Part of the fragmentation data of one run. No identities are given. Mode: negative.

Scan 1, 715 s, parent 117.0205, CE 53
**Large [10-100%]** 117.021 110.614 90.154 85.493 77.983 73.030

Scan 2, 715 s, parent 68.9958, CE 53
**Large [10-100%]** 63.542 61.616 57.488

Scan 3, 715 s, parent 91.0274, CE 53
**Large [10-100%]** 83.521 83.488 68.441 57.097 51.775

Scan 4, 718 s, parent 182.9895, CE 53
**Large [10-100%]** 112.987 68.996

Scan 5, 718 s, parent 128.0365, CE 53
**Large [10-100%]** 128.037 110.082 96.260 91.991 81.669
**Small [0-10%]** 59.233 58.254

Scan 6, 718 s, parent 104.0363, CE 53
**Large [10-100%]** 104.037 74.025 72.009
**Small [0-10%]** 91.990

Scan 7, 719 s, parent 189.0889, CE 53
**Large [10-100%]** 149.168 145.063 91.991 61.988
**Small [0-10%]** 104.037 97.042 67.905

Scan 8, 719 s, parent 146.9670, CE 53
**Large [10-100%]** 61.988
**Small [0-10%]** 70.378 62.630 56.456

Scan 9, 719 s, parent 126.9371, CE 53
**Large [10-100%]** 118.606 91.991 88.271 82.947 53.117

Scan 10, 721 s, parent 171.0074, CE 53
**Large [10-100%]** 78.960
**Small [0-10%]** 171.008 96.971

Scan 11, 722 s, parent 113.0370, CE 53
**Large [10-100%]** 68.996

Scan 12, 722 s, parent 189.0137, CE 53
**Large [10-100%]** 145.063 74.025 61.988
**Small [0-10%]** 148.809 117.124 77.918

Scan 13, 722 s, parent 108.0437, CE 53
**Large [10-100%]** 108.044 77.029 75.013 63.962 63.912 61.988

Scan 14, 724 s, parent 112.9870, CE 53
**Large [10-100%]** 68.996
**Small [0-10%]** 112.987

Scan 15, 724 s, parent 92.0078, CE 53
**Large [10-100%]** 85.816 68.796 65.419 63.527 63.421 50.868 50.488

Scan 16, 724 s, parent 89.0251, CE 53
**Large [10-100%]** 89.025
**Small [0-10%]** 71.884 71.606 71.014 56.168

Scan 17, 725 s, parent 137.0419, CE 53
**Large [10-100%]** 137.042 125.861 92.048 74.024

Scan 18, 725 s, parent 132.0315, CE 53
**Large [10-100%]** 116.009 107.038 92.026 91.989 73.997 72.018 71.015

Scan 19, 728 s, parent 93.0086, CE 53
**Large [10-100%]** 93.010 85.921 83.915 67.066

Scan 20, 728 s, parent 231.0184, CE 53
**Large [10-100%]** 115.922 99.927 91.989 80.966 60.017 59.014
**Small [0-10%]** 72.018 63.038

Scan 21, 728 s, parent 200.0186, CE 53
**Large [10-100%]** 184.082 132.032 115.005 101.990 88.041 71.014

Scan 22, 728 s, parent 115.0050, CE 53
**Large [10-100%]** 111.104 91.994 91.039 78.030

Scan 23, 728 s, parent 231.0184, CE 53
**Large [10-100%]** 181.812 100.002 91.991 82.961 80.966 59.014 53.937

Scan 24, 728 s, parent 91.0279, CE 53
**Large [10-100%]** 86.582 85.557 83.440 79.151 77.249 71.159 61.194 56.521

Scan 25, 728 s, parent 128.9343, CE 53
**Large [10-100%]** 123.169 108.551 103.624 92.254 84.944 72.754 71.412 70.040 65.546 51.700

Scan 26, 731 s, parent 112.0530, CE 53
**Large [10-100%]** 112.053
**Small [0-10%]** 79.440 56.291 51.063

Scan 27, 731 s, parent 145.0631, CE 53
**Large [10-100%]** 145.063 91.993 74.025 57.926

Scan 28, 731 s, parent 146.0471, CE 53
**Large [10-100%]** 102.057 94.094 91.993 51.926

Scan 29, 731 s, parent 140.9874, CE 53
**Large [10-100%]** 104.523 96.287 69.890 59.273

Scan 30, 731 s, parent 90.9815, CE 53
**Large [10-100%]** 68.849 68.692 61.861 58.040 57.301 56.997 50.849

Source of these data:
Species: Mus musculus
Instrument: Thermo Q Exactive Orbitrap
Material: duodenum intestinal content
Treatment: intracerebroventricular leptin
Time: 4 h after injection
Dose: 3 µg per mouse
This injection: treatment group: Leptin; chromatography: HILIC; Merck SeQuant ZIC-HILIC (150 x 2.1 mm, 5 µm)
Study: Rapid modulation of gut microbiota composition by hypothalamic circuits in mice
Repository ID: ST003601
